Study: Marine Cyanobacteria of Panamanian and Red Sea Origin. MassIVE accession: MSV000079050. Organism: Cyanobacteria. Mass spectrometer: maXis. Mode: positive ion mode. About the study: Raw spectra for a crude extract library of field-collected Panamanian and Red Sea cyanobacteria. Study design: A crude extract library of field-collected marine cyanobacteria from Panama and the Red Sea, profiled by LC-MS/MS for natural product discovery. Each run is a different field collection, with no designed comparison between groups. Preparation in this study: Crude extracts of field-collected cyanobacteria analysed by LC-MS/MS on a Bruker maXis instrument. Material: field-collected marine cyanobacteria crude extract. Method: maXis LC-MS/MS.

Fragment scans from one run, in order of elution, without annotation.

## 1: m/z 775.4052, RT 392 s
313.2742, 19
314.2748, 10
338.6724, 9
347.1011, 10
497.3039, 11
519.1660, 15
659.3601, 63
660.3649, 15
773.5790, 10
775.4077, 100

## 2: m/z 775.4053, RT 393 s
179.0771, 6
313.2740, 8
347.1797, 7
427.2460, 6
496.1219, 6
519.1710, 9
659.3632, 25
660.3671, 13
742.3093, 6
775.4068, 100

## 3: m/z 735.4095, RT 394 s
180.8540, 9
199.0564, 6
313.2738, 100
314.2797, 15
317.1224, 28
411.3093, 14
412.3232, 14
555.3548, 12
573.3571, 15
733.4763, 9

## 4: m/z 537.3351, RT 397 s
175.0124, 7
250.0921, 7
313.2748, 10
380.3141, 7
389.1783, 7
396.1985, 10
410.2021, 8
451.1799, 7
504.0160, 8
537.3399, 100

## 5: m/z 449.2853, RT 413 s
121.1037, 6
183.0951, 5
337.1670, 10
338.1651, 5
447.2257, 4
447.7272, 5
449.2866, 100

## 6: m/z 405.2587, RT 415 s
154.9975, 6
159.0046, 8
239.0327, 8
332.0906, 7
347.1514, 8
347.6650, 7
355.2262, 7
396.1961, 17
403.2430, 8
405.2601, 100

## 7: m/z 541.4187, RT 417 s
265.2529, 8
266.0844, 8
380.3156, 25
381.3209, 20
405.7015, 8
439.3736, 10
507.4953, 15
538.3361, 9
539.2953, 13
541.4189, 100

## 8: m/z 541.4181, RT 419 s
121.1016, 8
135.1167, 10
266.2499, 11
307.1458, 8
313.2827, 11
318.2091, 12
380.3153, 50
539.2839, 25
539.7719, 10
541.4190, 100

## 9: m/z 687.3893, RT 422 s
313.2722, 11
380.3193, 11
427.2511, 7
431.1507, 25
497.3081, 45
498.3143, 16
643.3648, 8
669.3812, 10
670.3989, 9
687.3927, 100

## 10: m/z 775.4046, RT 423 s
173.0794, 4
201.0728, 3
313.2714, 10
357.1118, 3
519.1638, 8
613.3599, 5
614.3532, 3
659.3586, 19
660.3636, 6
775.4068, 100

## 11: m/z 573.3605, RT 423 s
116.0725, 19
243.0890, 12
313.2734, 67
314.2782, 15
317.1195, 21
380.3171, 54
381.3175, 29
555.3511, 13
555.4396, 26
571.4307, 100

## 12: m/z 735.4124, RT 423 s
173.0781, 12
199.0599, 7
313.2727, 100
314.2773, 32
317.1225, 24
411.3109, 15
427.2376, 10
555.3553, 29
556.3574, 8
573.3638, 12

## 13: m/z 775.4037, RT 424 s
313.2720, 7
314.2936, 5
497.3073, 5
519.1705, 8
613.3495, 6
659.3625, 33
660.3655, 10
715.3413, 5
773.4110, 6
775.4080, 100

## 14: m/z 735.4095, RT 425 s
199.0603, 12
243.0859, 16
313.2754, 100
314.2788, 31
317.1215, 24
411.3082, 31
427.2541, 12
555.3506, 21
556.3487, 14
573.3683, 20

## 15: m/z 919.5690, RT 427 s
217.1424, 16
275.0608, 16
313.2737, 19
396.1850, 18
452.2573, 18
511.3330, 17
515.3151, 100
516.3160, 24
517.3252, 21
669.3580, 16

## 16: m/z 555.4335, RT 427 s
116.0697, 9
165.1339, 4
264.2618, 7
265.2500, 11
335.3116, 4
336.3250, 9
380.3155, 71
381.3182, 24
439.3918, 11
555.4340, 100

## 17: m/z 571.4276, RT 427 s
313.2767, 26
336.3163, 8
380.3167, 51
381.3150, 11
382.3304, 10
440.3976, 7
555.3475, 14
555.4355, 18
556.4374, 10
571.4306, 100

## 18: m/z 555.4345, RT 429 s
109.1005, 10
116.0693, 18
265.2536, 9
313.2697, 9
334.3093, 9
380.3164, 65
381.3187, 24
439.3853, 18
541.4241, 16
555.4349, 100

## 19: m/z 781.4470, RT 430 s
239.2374, 7
313.2729, 100
314.2759, 21
315.2770, 6
331.2860, 6
380.3262, 6
421.3261, 7
439.3357, 11
475.3230, 7
777.4228, 6

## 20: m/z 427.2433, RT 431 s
140.9976, 7
181.1181, 11
190.1287, 9
217.1603, 7
236.1265, 5
313.2718, 7
367.2310, 6
427.2442, 100

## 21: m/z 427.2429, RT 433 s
59.0292, 7
185.1342, 7
236.1356, 5
254.1337, 5
255.1049, 5
312.7057, 7
313.2715, 10
315.6563, 7
425.2156, 6
427.2435, 100

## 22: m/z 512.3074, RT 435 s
156.0361, 25
169.2043, 26
239.2361, 31
247.1063, 24
284.2296, 24
293.0448, 26
313.2726, 71
314.2812, 38
331.2841, 81
512.3117, 100

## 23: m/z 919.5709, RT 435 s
275.0446, 4
293.0591, 4
313.2716, 10
404.6535, 5
513.3269, 7
515.3159, 100
516.3213, 26
517.3282, 12
747.7418, 5
915.5059, 5

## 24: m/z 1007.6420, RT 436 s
313.2629, 8
373.1418, 8
388.3810, 7
515.2494, 4
515.3169, 100
516.3205, 36
517.3319, 13
601.3595, 5
602.3606, 9

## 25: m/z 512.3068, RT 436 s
122.9004, 34
156.0389, 58
226.1246, 33
253.0437, 32
266.1333, 37
287.1571, 42
313.2768, 100
331.2792, 50
332.2793, 42
512.3045, 95

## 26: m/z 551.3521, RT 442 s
116.0703, 49
313.2752, 23
334.3102, 27
336.3289, 15
380.2485, 15
380.3147, 100
403.1665, 18
439.3815, 38
467.1726, 15
551.3542, 50

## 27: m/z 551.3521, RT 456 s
95.0856, 4
116.0707, 8
142.0589, 3
265.2595, 7
336.3263, 4
380.3152, 40
425.2167, 5
479.2596, 4
549.2652, 5
551.3548, 100

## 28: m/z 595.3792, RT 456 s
171.0385, 5
301.1435, 4
313.2668, 9
347.1707, 7
371.1708, 5
380.3158, 6
408.3564, 5
497.3058, 3
593.4464, 4
595.3795, 100

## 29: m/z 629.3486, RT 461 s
239.2368, 11
243.0848, 6
313.2760, 14
373.1125, 12
374.1157, 4
467.2995, 5
497.3070, 40
498.3095, 10
627.4876, 4
629.3491, 100

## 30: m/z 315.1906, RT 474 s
99.0428, 7
156.0392, 7
239.2380, 4
313.2716, 20
315.1928, 100
